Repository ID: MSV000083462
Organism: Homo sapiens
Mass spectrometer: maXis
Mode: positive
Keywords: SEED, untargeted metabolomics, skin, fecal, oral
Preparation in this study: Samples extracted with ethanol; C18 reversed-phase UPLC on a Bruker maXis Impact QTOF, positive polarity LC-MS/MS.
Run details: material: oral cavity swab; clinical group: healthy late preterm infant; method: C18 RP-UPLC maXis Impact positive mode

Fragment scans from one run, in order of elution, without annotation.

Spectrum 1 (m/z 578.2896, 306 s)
#Ion m/z	RA
201.130	100
337.109	99
143.087	71
261.114	68
523.223	46
463.201	29
338.113	29
261.150	28
159.119	26
95.051	24

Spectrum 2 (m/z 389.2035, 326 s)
#Ion m/z	RA
154.002	100
140.006	99
237.065	86
163.008	83
219.055	75
321.124	69
265.060	56
182.034	39
306.997	38
208.998	34

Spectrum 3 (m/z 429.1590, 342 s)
#Ion m/z	RA
133.064	100
149.060	19
105.034	13
98.976	13
215.019	12
116.985	12
134.069	10
185.132	10
143.087	9
257.078	7

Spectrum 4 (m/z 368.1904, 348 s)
#Ion m/z	RA
152.994	100
180.989	99
162.978	56
199.000	19
134.983	18
105.032	8
149.060	8
163.075	5
366.135	4
171.006	4

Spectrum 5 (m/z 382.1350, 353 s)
#Ion m/z	RA
195.003	100
176.994	90
382.131	87
213.036	69
149.000	50
293.213	34
215.023	25
355.182	24
197.011	23
121.029	22

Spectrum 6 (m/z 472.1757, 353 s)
#Ion m/z	RA
261.108	100
233.073	23
117.070	12
159.045	12
98.975	11
262.110	11
241.097	10
149.060	10
153.095	9
322.122	9

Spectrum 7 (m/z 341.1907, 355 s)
#Ion m/z	RA
105.033	100
341.191	100
163.075	95
285.129	27
269.135	10
149.058	8
121.097	6
151.110	5
109.101	5
164.074	5

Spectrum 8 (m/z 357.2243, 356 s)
#Ion m/z	RA
121.028	100
105.033	80
179.069	79
163.074	76
149.059	17
161.059	9
83.085	8
133.063	7
95.085	6
157.086	4

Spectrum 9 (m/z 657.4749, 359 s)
#Ion m/z	RA
338.105	100
339.107	96
337.102	59
340.110	52
619.220	47
227.125	39
469.046	27
149.059	21
469.238	19
189.109	17

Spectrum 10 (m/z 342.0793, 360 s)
#Ion m/z	RA
105.033	100
149.058	65
283.023	22
238.998	20
212.982	19
150.982	18
195.009	13
168.993	11
106.036	8
95.049	7

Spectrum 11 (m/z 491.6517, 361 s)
#Ion m/z	RA
334.093	100
149.058	61
105.033	41
475.102	27
335.097	12
371.077	11
215.021	11
285.062	9
389.088	9
476.107	8

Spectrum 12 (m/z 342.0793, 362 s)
#Ion m/z	RA
105.033	100
149.058	65
283.023	22
238.997	20
150.982	19
212.982	17
168.993	12
195.008	10
106.036	8
150.061	7

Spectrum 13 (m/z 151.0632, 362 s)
#Ion m/z	RA
105.034	100
95.049	34
77.039	28
149.058	17
106.037	15
96.052	4
78.042	3

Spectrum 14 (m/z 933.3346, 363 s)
#Ion m/z	RA
619.219	100
620.222	36
637.229	11
621.221	11
469.043	9
638.233	3

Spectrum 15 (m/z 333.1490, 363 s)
#Ion m/z	RA
149.058	100
105.033	32
150.061	11
215.020	6
197.010	4

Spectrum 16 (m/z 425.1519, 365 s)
#Ion m/z	RA
425.152	100
149.059	29
105.032	19
114.090	12
180.990	10
423.268	7
215.022	7
89.061	6
190.950	6
151.074	5

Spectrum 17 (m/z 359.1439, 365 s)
#Ion m/z	RA
149.058	100
105.032	34
150.061	11

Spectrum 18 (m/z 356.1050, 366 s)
#Ion m/z	RA
149.058	100
105.033	43
215.018	12
209.150	5
163.076	4
197.009	4
107.084	3
150.059	3

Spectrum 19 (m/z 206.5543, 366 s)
#Ion m/z	RA
105.033	100
197.009	62
179.000	38
150.983	34
95.049	17
160.987	15
77.039	9
168.993	9
132.973	7
81.068	6

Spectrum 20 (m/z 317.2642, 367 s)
#Ion m/z	RA
149.058	100
105.032	38
150.061	10
106.036	3

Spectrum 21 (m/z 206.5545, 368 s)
#Ion m/z	RA
105.033	100
197.009	56
178.999	48
150.982	43
168.992	26
95.047	25
160.990	20
77.039	11
106.038	9

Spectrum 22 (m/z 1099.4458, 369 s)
#Ion m/z	RA
1099.446	100
1039.425	13
1040.429	7
979.401	4
1041.435	2
980.402	2
537.277	1
477.258	1
919.381	1
417.238	1

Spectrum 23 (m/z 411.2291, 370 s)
#Ion m/z	RA
411.229	100
149.057	14
133.063	10
105.031	7
107.085	4
150.062	4
371.204	4
197.009	3
151.111	3
135.113	3

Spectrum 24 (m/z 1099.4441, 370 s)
#Ion m/z	RA
1099.444	100
1039.423	14
1040.425	7
979.405	5
1041.429	2
537.280	1
980.405	1
477.257	1
538.289	1
478.260	1

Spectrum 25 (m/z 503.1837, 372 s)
#Ion m/z	RA
149.057	100
105.032	12
150.061	11
193.083	5
99.043	3

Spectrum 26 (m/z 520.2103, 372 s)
#Ion m/z	RA
149.057	100
105.032	11
150.061	10
184.070	10
193.083	8
337.122	4
271.069	3

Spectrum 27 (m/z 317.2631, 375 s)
#Ion m/z	RA
149.057	100
105.032	40
150.060	11
106.035	4

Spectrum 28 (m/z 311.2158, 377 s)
#Ion m/z	RA
149.057	100
105.032	51
293.206	12
215.020	5
95.049	5
247.201	4
165.125	4
105.068	4
139.073	3
295.220	3

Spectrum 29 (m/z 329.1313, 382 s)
#Ion m/z	RA
149.057	100
163.072	91
119.047	66
105.031	31
164.076	10
150.060	6
120.051	5
91.053	3

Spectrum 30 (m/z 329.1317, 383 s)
#Ion m/z	RA
149.057	100
163.072	98
119.047	69
105.031	27
164.075	9
150.060	8
120.050	6
91.053	6

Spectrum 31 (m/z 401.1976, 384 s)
#Ion m/z	RA
105.032	100
149.057	93
401.199	74
221.077	19
345.136	19
215.016	11
163.072	9
197.008	8
150.060	8
329.192	7

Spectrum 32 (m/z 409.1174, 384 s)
#Ion m/z	RA
409.118	100
231.026	14
149.056	11
261.035	7
405.152	7
407.248	5
407.140	5
109.100	5
150.059	5
178.992	5

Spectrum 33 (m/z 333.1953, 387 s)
#Ion m/z	RA
149.056	100
105.032	24
150.060	11
333.192	4
197.008	3

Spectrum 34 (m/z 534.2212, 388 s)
#Ion m/z	RA
149.056	100
150.060	10
105.031	9
193.081	8
113.057	4
351.136	3

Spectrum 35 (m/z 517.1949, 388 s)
#Ion m/z	RA
149.056	100
105.031	11
150.059	11
193.081	6

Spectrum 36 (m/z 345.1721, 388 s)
#Ion m/z	RA
345.172	100
289.111	50
105.031	21
163.071	17
233.050	16
215.040	9
290.115	5
228.972	4
158.978	2
210.961	2

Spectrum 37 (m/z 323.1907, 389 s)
#Ion m/z	RA
136.997	100
155.007	14
109.003	10
211.068	4
138.000	3

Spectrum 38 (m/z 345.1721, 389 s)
#Ion m/z	RA
345.172	100
105.031	54
289.111	40
163.071	39
233.050	18
215.039	7
106.035	6
164.075	5
290.113	5
149.056	3

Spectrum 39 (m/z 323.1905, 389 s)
#Ion m/z	RA
136.997	100
155.007	14
109.002	13
211.066	4
138.000	3

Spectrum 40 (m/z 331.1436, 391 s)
#Ion m/z	RA
149.056	100
105.031	23
150.060	11
331.144	6

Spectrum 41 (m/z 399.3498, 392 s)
#Ion m/z	RA
296.287	100
105.031	20
379.304	18
297.291	17
215.018	17
149.057	15
197.007	14
133.966	10
329.192	9
311.182	8

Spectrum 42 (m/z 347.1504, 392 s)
#Ion m/z	RA
291.090	100
235.029	92
347.152	70
155.063	56
105.031	10
160.958	10
292.091	9
147.117	6
149.054	5
178.968	5

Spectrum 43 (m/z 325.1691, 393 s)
#Ion m/z	RA
156.986	100
138.975	62
98.982	48
110.982	23
213.048	7
136.996	5
116.992	3

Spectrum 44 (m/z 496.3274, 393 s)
#Ion m/z	RA
184.069	100
104.104	20
496.327	16
124.997	7
261.103	5
185.072	4
105.030	3
149.056	3
313.269	3

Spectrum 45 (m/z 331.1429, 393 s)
#Ion m/z	RA
149.056	100
105.031	31
150.058	12
331.142	3

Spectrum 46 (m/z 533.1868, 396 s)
#Ion m/z	RA
503.125	100
105.031	87
362.118	79
163.071	72
504.128	30
521.134	11
215.017	11
363.121	11
399.102	9
164.074	8

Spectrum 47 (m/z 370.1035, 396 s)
#Ion m/z	RA
105.031	100
163.070	41
253.008	17
209.020	12
106.034	8
150.980	7
212.979	5
234.999	4
191.010	4
164.075	4

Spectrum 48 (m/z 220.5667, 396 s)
#Ion m/z	RA
105.032	100
215.017	92
150.980	59
197.007	50
168.989	42
178.997	32
77.037	17
95.046	15
160.985	15
148.985	11

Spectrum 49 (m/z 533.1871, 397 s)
#Ion m/z	RA
105.031	100
503.124	97
163.071	73
362.118	65
504.128	29
215.017	15
521.133	12
399.100	10
106.034	9
197.007	9

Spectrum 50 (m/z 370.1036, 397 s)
#Ion m/z	RA
105.031	100
163.071	40
253.007	18
209.020	8
150.981	8
106.034	8
212.979	5
168.990	5
130.975	4
164.074	4

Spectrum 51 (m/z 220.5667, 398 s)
#Ion m/z	RA
105.032	100
215.016	70
150.980	63
197.006	54
178.996	38
168.989	37
95.047	15
160.987	14
106.033	10
212.978	9

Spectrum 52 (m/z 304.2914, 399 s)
#Ion m/z	RA
91.052	100
212.231	92
304.292	60
213.235	10
92.056	10
105.031	6
150.982	4

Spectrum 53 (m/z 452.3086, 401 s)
#Ion m/z	RA
155.066	100
163.128	40
145.118	27
157.081	24
89.058	23
317.187	22
173.076	18
217.100	18
111.041	14
255.152	10

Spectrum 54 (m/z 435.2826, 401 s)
#Ion m/z	RA
155.065	100
89.058	18
157.081	17
163.128	17
173.076	15
111.040	15
145.117	12
156.069	10
317.186	8
217.100	8

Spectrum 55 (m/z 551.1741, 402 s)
#Ion m/z	RA
149.055	100
105.030	12
150.058	10
193.080	6

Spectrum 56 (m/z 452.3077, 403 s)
#Ion m/z	RA
155.066	100
105.030	44
331.140	34
149.055	31
163.125	29
145.117	28
173.075	24
317.184	24
163.072	20
157.082	19

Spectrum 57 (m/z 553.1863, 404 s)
#Ion m/z	RA
553.186	100
149.055	98
333.083	24
105.031	19
163.070	12
150.058	11
193.078	8
334.086	4
164.075	4

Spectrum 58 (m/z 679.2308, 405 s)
#Ion m/z	RA
365.124	100
337.094	41
366.128	24
337.194	13
335.208	12
338.097	9
163.069	5
355.204	5

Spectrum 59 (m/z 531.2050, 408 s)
#Ion m/z	RA
163.070	100
503.122	83
105.030	79
362.116	72
399.098	47
301.100	29
521.132	21
504.126	21
149.055	20
381.089	12

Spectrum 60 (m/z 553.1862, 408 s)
#Ion m/z	RA
553.186	100
333.083	25
163.070	15
431.154	15
105.030	11
149.055	9
106.046	6
334.087	5
164.072	4
432.154	4

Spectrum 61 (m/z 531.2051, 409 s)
#Ion m/z	RA
163.070	100
503.121	94
362.115	88
105.030	80
399.098	58
301.099	34
521.131	34
504.125	26
381.089	14
319.038	13

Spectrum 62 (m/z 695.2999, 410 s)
#Ion m/z	RA
163.070	100
353.165	68
677.292	54
311.046	31
335.154	28
105.030	27
415.068	26
678.295	21
695.299	19
469.078	19

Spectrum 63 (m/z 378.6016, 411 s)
#Ion m/z	RA
105.030	100
163.069	35
229.980	19
315.991	14
211.968	12
272.001	9
333.999	9
106.033	8
236.006	5
253.006	5

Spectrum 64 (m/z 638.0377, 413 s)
#Ion m/z	RA
133.080	100
337.189	62
89.056	57
177.105	54
247.195	47
121.059	38
291.219	36
451.211	32
407.187	30
144.071	28

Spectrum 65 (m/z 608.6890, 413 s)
#Ion m/z	RA
133.080	100
89.056	51
247.194	47
177.105	45
121.060	38
291.219	29
451.209	28
144.071	28
407.185	25
166.083	23

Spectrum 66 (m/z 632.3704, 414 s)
#Ion m/z	RA
133.080	100
89.056	65
177.104	47
247.195	45
121.059	41
337.190	37
291.219	33
451.212	22
102.064	22
124.076	22

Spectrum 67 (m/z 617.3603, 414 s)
#Ion m/z	RA
133.080	100
89.056	59
247.195	49
177.104	49
121.059	44
102.063	27
451.209	27
291.219	26
124.075	26
407.186	25

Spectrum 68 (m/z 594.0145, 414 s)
#Ion m/z	RA
133.080	100
89.056	57
177.104	52
247.194	48
121.060	43
451.213	27
291.219	26
407.185	24
144.071	23
165.083	21

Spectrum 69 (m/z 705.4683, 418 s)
#Ion m/z	RA
133.090	100
702.434	59
89.063	58
247.212	56
177.117	49
702.936	47
291.239	39
121.068	33
124.084	25
703.439	23

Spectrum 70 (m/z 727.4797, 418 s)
#Ion m/z	RA
133.089	100
724.448	76
724.951	62
247.212	59
89.063	54
177.117	51
291.239	46
725.454	31
121.068	30
144.081	21

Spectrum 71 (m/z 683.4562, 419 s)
#Ion m/z	RA
133.089	100
680.420	69
247.212	60
680.922	52
89.063	51
177.117	47
291.239	39
121.068	33
681.424	27
124.084	22

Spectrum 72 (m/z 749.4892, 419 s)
#Ion m/z	RA
133.089	100
746.462	71
746.966	64
247.212	57
89.062	56
177.117	49
291.240	45
747.466	32
144.081	24
166.096	24

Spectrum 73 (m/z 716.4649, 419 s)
#Ion m/z	RA
133.089	100
247.212	62
89.063	59
291.239	50
177.117	48
451.243	23
121.068	23
407.215	23
144.081	19
495.269	19

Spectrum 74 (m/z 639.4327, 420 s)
#Ion m/z	RA
636.398	100
133.090	97
636.898	69
247.214	62
89.063	60
121.069	49
177.118	42
291.242	39
637.402	35
165.097	25

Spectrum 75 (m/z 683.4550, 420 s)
#Ion m/z	RA
680.426	100
133.091	88
680.927	69
247.214	57
89.063	49
177.118	41
681.429	38
291.242	34
121.069	32
144.083	21

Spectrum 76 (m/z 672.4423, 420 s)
#Ion m/z	RA
133.091	100
247.214	69
89.063	59
177.118	50
291.242	48
451.245	26
407.218	26
121.069	25
144.082	21
147.085	21

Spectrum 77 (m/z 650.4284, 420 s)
#Ion m/z	RA
133.090	100
247.214	81
89.063	70
291.242	57
177.119	55
121.069	40
451.246	37
407.217	31
144.082	27
495.273	27

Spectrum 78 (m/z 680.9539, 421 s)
#Ion m/z	RA
133.091	100
247.214	62
89.064	57
291.242	48
177.118	44
121.069	35
166.096	21
144.082	21
451.247	20
165.097	20

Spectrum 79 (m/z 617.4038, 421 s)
#Ion m/z	RA
614.381	100
614.883	64
133.090	60
247.213	41
89.063	40
121.069	30
615.385	28
177.118	24
291.241	20
144.082	15

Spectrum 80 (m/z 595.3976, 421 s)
#Ion m/z	RA
592.368	100
592.870	69
133.090	64
247.213	40
89.063	37
121.069	36
593.371	33
177.118	26
291.241	23
165.096	16

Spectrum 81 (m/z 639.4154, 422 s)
#Ion m/z	RA
636.396	100
133.090	70
636.897	68
247.213	48
89.063	45
177.118	38
637.400	37
121.069	35
291.241	26
144.081	21

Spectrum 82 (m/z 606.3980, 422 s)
#Ion m/z	RA
133.090	100
89.063	75
247.213	75
177.117	46
121.069	45
291.240	43
451.245	35
407.216	30
495.271	25
144.082	24

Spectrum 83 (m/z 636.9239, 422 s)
#Ion m/z	RA
133.090	100
247.213	64
89.063	59
177.117	52
291.241	44
121.068	39
144.081	32
166.095	27
451.244	22
147.085	22

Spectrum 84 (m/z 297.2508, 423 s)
#Ion m/z	RA
169.127	100
95.089	36
81.074	29
155.148	25
109.105	21
135.121	16
93.073	12
170.130	10
107.088	10
121.105	9

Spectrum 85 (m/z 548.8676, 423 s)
#Ion m/z	RA
133.090	100
149.064	85
247.213	85
121.069	78
89.063	76
163.080	61
177.117	46
451.244	35
291.241	31
105.037	30

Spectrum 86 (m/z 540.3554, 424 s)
#Ion m/z	RA
133.090	100
149.064	78
89.063	76
121.068	69
163.080	69
247.212	62
177.118	48
451.243	42
291.239	40
407.218	40

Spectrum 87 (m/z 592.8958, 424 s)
#Ion m/z	RA
133.090	100
89.063	62
121.068	62
247.212	57
177.118	52
291.240	34
166.095	26
144.082	24
451.243	24
147.084	23

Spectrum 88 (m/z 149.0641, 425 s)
#Ion m/z	RA
105.038	100
95.052	29
77.042	20
149.063	9
106.050	5

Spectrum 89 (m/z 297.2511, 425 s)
#Ion m/z	RA
183.143	100
169.164	30
95.089	21
251.245	17
109.105	13
81.074	11
184.147	10
93.074	6
141.132	6
135.120	6

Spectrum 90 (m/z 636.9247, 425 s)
#Ion m/z	RA
133.090	100
247.212	59
337.114	54
177.117	48
89.063	47
291.240	39
121.068	38
184.079	35
166.096	28
144.081	28

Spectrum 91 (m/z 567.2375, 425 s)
#Ion m/z	RA
567.238	100
347.120	24
445.196	15
133.090	14
177.117	9
89.063	8
247.212	8
121.068	6
565.349	5
348.123	5

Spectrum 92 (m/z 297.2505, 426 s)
#Ion m/z	RA
183.143	100
169.164	34
95.089	30
81.073	17
109.105	16
251.244	14
153.132	12
184.146	11
93.073	10
135.120	8

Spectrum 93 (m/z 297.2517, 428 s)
#Ion m/z	RA
153.132	100
135.121	37
93.073	30
107.089	30
121.105	23
95.089	23
109.105	22
83.089	17
81.073	17
97.068	17

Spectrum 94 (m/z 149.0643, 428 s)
#Ion m/z	RA
105.038	100
95.052	30
77.042	30
149.064	23
96.055	4

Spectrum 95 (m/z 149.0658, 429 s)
#Ion m/z	RA
105.039	100
95.054	30
149.066	18
77.043	16
106.042	6
78.050	4

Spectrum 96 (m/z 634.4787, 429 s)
#Ion m/z	RA
133.091	100
291.244	83
247.216	72
89.064	46
177.120	46
165.097	35
121.070	29
617.453	25
337.118	22
147.086	20

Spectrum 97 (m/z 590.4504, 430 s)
#Ion m/z	RA
133.091	100
291.243	90
247.216	88
89.064	67
165.098	50
121.070	49
177.118	44
573.422	27
147.087	25
447.276	22

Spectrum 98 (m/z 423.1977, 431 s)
#Ion m/z	RA
423.197	100
301.155	35
420.300	19
302.159	6
421.304	5
371.227	3
105.039	2
353.215	2
163.061	2
163.084	2

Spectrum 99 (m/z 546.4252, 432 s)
#Ion m/z	RA
133.092	100
89.064	82
291.246	80
121.071	77
247.217	73
165.098	51
177.120	45
529.397	38
371.228	27
337.120	24

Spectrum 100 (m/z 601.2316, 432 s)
#Ion m/z	RA
601.231	100
381.111	29
233.088	25
382.115	6
479.188	5
234.092	3
133.092	2
599.384	2
163.082	2
480.191	2

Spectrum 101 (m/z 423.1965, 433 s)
#Ion m/z	RA
423.196	100
420.298	51
301.154	37
421.299	15
371.227	9
353.216	5
302.156	4
372.228	4
105.039	4
159.124	3

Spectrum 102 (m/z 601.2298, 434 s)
#Ion m/z	RA
601.230	100
381.110	16
479.187	15
233.088	14
480.191	5
382.114	4
133.091	2
234.091	2
89.063	2
365.151	1

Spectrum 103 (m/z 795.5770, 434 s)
#Ion m/z	RA
795.579	100
133.091	2
793.562	1
792.629	1
177.118	1
89.064	1

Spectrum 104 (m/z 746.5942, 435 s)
#Ion m/z	RA
133.091	100
746.593	62
177.120	61
89.063	42
729.566	27
221.147	12
730.570	12
85.105	9
113.137	9
87.049	9

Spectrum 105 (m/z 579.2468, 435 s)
#Ion m/z	RA
149.066	100
576.440	88
163.082	87
105.038	29
577.442	21
575.436	13
150.070	10
164.086	9
193.094	7
577.365	5

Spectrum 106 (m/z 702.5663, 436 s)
#Ion m/z	RA
133.091	100
177.119	55
89.064	49
702.567	42
685.538	29
221.147	13
686.542	11
503.328	10
365.151	10
85.106	9

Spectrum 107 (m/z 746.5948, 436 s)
#Ion m/z	RA
133.091	100
177.119	61
746.595	60
89.064	51
729.567	25
221.147	17
730.569	14
315.302	12
85.105	11
113.138	10

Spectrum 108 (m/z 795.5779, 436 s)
#Ion m/z	RA
795.579	100
133.091	1
793.559	1
792.627	1
793.512	1
89.065	1
177.119	1

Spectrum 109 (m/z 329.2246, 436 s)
#Ion m/z	RA
187.119	100
213.135	25
171.087	19
149.067	18
199.121	16
188.123	12
227.153	10
105.037	9
157.072	5
269.202	5

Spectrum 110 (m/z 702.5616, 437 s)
#Ion m/z	RA
133.091	100
177.118	53
89.063	50
702.565	42
685.535	24
221.146	11
686.537	9
85.105	8
503.325	8
365.148	8

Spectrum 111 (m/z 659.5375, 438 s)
#Ion m/z	RA
133.091	100
154.091	60
177.118	55
89.063	44
482.402	30
142.091	28
641.508	27
221.146	13
659.538	12
85.104	11

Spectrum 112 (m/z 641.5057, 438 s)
#Ion m/z	RA
133.091	100
89.063	67
177.119	41
639.432	26
85.105	15
261.233	12
221.146	11
117.095	9
71.089	9
305.260	7

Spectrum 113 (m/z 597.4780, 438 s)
#Ion m/z	RA
133.091	100
89.063	71
177.118	53
595.404	48
85.104	20
261.229	12
71.089	11
163.081	10
233.085	9
221.146	9

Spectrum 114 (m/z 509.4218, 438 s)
#Ion m/z	RA
507.349	100
133.091	63
89.063	37
177.118	20
85.105	19
71.090	11
97.105	8
149.063	6
87.047	6
327.215	6

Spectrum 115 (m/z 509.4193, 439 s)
#Ion m/z	RA
507.343	100
133.090	77
89.063	58
177.117	40
85.105	16
71.088	14
99.121	8
327.211	7
87.047	6
333.197	6

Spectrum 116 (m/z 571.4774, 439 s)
#Ion m/z	RA
133.090	100
89.063	51
177.117	43
553.448	25
371.239	19
85.104	10
221.143	8
127.152	8
554.448	8
134.094	7

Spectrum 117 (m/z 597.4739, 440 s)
#Ion m/z	RA
133.090	100
89.063	66
177.117	46
595.396	15
85.104	14
221.144	10
87.047	7
134.093	6
117.095	6
127.152	6

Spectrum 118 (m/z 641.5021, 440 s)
#Ion m/z	RA
133.090	100
89.063	65
177.118	45
85.104	19
221.144	11
639.429	11
134.093	9
117.095	9
127.151	8
71.088	6
